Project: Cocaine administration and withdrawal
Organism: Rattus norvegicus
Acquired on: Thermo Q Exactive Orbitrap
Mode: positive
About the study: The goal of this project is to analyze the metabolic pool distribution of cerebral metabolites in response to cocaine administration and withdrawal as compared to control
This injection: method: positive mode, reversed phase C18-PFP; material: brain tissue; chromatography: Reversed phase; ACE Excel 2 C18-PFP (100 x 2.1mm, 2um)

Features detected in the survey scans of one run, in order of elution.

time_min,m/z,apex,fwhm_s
0.62,410.7,1.4e5,2
0.62,358.9,1.3e5,3
0.62,510.7,1.3e5,2
0.62,578.7,1.2e5,2
0.62,478.7,1.1e5,2
0.62,594.7,9.5e4,3
0.62,394.8,8.4e4,2
0.62,442.8,8.1e4,2
0.62,730.5,7.6e4,3
0.62,698.7,5.9e4,3
0.62,782.5,5.8e4,3
0.62,648.7,5.4e4,3
0.62,612.7,5.4e4,5
0.62,374.9,5.3e4,2
0.62,512.8,5.2e4,2
0.62,766.6,5.1e4,3
0.62,850.4,4.9e4,3
0.62,882.5,4.7e4,3
0.62,862.2,4.6e4,7
0.62,589.8,4.5e4,3
0.62,596.8,4.4e4,2
0.62,528.7,4.4e4,4
0.62,664.8,4.3e4,4
0.62,293.0,3.9e4,2
0.62,542.6,3.9e4,4
0.62,360.9,3.8e4,4
0.62,610.1,3.6e4,3
0.62,687.6,3.4e4,3
0.62,581.2,3.3e4,4
0.62,953.6,3.2e4,4
0.62,544.6,3.1e4,4
0.62,537.9,3.0e4,3
0.63,171.0,1.3e5,4
0.63,85.1,1.2e5,3
0.63,630.7,1.1e5,2
0.63,646.6,9.8e4,2
0.63,546.7,9.7e4,3
0.63,662.6,9.1e4,3
0.63,193.1,8.8e4,3
0.63,678.4,8.5e4,3
0.63,526.7,7.9e4,3
0.63,746.6,7.5e4,3
0.63,562.8,7.5e4,3
0.63,109.0,7.4e4,3
0.63,535.9,6.5e4,3
0.63,798.3,6.5e4,2
0.63,209.0,6.5e4,3
0.63,610.8,6.2e4,3
0.63,603.7,5.9e4,3
0.63,344.8,5.7e4,3
0.63,451.9,5.6e4,2
0.63,588.8,5.5e4,2
0.63,925.3,5.3e4,2
0.63,866.9,5.3e4,4
0.63,580.6,5.2e4,3
0.63,687.9,5.2e4,4
0.63,368.0,5.2e4,3
0.63,814.5,4.9e4,3
0.63,762.6,4.6e4,3
0.63,784.6,4.5e4,3
0.63,739.9,4.3e4,2
0.63,815.8,4.3e4,2
0.63,830.6,4.3e4,4
0.63,530.8,4.3e4,3
0.63,664.2,4.2e4,4
0.63,383.9,4.1e4,2
0.63,808.8,4.1e4,6
0.63,689.5,4.1e4,4
0.63,976.9,4.0e4,4
0.63,984.5,4.0e4,3
0.63,915.7,3.9e4,4
0.63,626.8,3.7e4,2
0.63,782.0,3.6e4,3
0.63,934.6,3.5e4,6
0.63,548.6,3.4e4,3
0.63,725.9,3.4e4,4
0.63,962.0,3.3e4,3
0.63,704.9,3.3e4,3
0.63,988.2,3.2e4,5
0.63,444.8,3.2e4,4
0.63,515.8,3.0e4,3
0.63,458.8,3.0e4,4
0.64,178.2,1.4e5,4
0.64,296.9,1.2e5,2
0.64,280.9,1.0e5,3
0.64,232.1,9.3e4,3
0.64,856.9,7.4e4,2
0.64,866.2,7.0e4,2
0.64,938.1,6.7e4,2
0.64,619.7,6.4e4,4
0.64,496.7,6.3e4,4
0.64,675.6,6.2e4,3
0.64,752.2,6.1e4,3
0.64,732.2,6.0e4,3
0.64,635.7,5.9e4,2
0.64,799.4,5.8e4,2
0.64,615.6,5.7e4,2
0.64,981.9,5.7e4,3
0.64,200.2,5.6e4,3
0.64,621.8,5.6e4,2
0.64,843.7,5.6e4,2
0.64,681.8,5.5e4,3
0.64,903.4,5.4e4,3
0.64,655.6,5.4e4,2
0.64,764.8,5.4e4,4
0.64,671.7,5.3e4,3
0.64,650.9,5.3e4,2
0.64,605.8,5.2e4,3
0.64,945.1,5.1e4,4
0.64,551.1,5.1e4,3
0.64,604.8,5.0e4,3
0.64,884.4,4.8e4,3
0.64,632.4,4.8e4,5
0.64,816.5,4.8e4,3
0.64,835.1,4.8e4,3
0.64,670.8,4.7e4,4
0.64,770.0,4.7e4,3
0.64,667.7,4.7e4,4
0.64,793.3,4.6e4,3
0.64,997.9,4.5e4,3
0.64,562.0,4.5e4,3
0.64,880.7,4.5e4,4
0.64,609.0,4.5e4,6
0.64,218.1,4.5e4,2
0.64,598.8,4.3e4,3
0.64,810.6,4.3e4,2
0.64,674.4,4.3e4,3
0.64,807.7,4.3e4,4
0.64,879.6,4.2e4,6
0.64,947.0,4.1e4,3
0.64,760.1,4.1e4,2
0.64,623.7,4.0e4,8
0.64,723.8,3.9e4,3
0.64,639.0,3.9e4,4
0.64,869.5,3.9e4,3
0.64,878.5,3.9e4,3
0.64,928.0,3.9e4,4
0.64,570.0,3.9e4,4
0.64,772.5,3.8e4,3
0.64,677.2,3.8e4,3
0.64,918.0,3.8e4,3
0.64,781.4,3.8e4,4
0.64,577.9,3.8e4,3
0.64,944.0,3.7e4,4
0.64,855.9,3.7e4,3
0.64,905.6,3.7e4,2
0.64,625.9,3.7e4,4
0.64,538.9,3.6e4,6
0.64,227.1,3.5e4,4
0.64,983.6,3.5e4,4
0.64,460.8,3.5e4,3
0.64,904.8,3.4e4,5
0.64,731.2,3.4e4,3
0.64,487.9,3.3e4,8
0.64,721.0,3.3e4,7
0.64,386.1,3.3e4,3
0.64,633.4,3.3e4,2
0.64,722.9,3.3e4,3
0.64,565.8,3.2e4,3
0.64,952.7,3.2e4,3
0.64,583.9,3.2e4,5
0.64,575.7,3.1e4,4
0.64,546.0,3.1e4,3
0.64,824.8,3.0e4,3
0.64,995.6,3.0e4,4
0.64,567.9,3.0e4,6
0.64,568.7,3.0e4,4
0.64,684.2,3.0e4,4
0.64,945.6,1.0e5,2
0.64,652.3,7.8e4,3
0.64,940.1,7.6e4,1
0.64,902.9,7.5e4,3
0.64,899.9,7.2e4,3
0.64,948.2,7.2e4,4
0.64,942.3,6.9e4,4
0.64,839.5,6.8e4,3
0.64,84.3,6.8e4,3
0.64,819.6,6.7e4,3
0.64,715.7,6.6e4,3
0.64,777.3,6.4e4,1
0.64,738.4,6.4e4,3
0.64,971.7,6.2e4,3
0.64,972.5,6.2e4,2
0.64,714.2,6.2e4,4
0.64,828.7,6.2e4,2
0.64,977.9,6.1e4,3
0.64,817.5,6.0e4,3
0.64,886.1,6.0e4,2
0.64,959.1,5.8e4,3
0.64,773.7,5.8e4,3
0.64,489.9,5.6e4,2
0.64,988.7,5.5e4,2
0.64,827.5,5.4e4,2
0.64,910.4,5.4e4,2
0.64,893.7,5.4e4,2
0.64,561.0,5.3e4,2
0.64,883.2,5.3e4,4
0.64,918.8,5.2e4,3
0.64,921.3,5.2e4,3
0.64,729.3,5.2e4,2
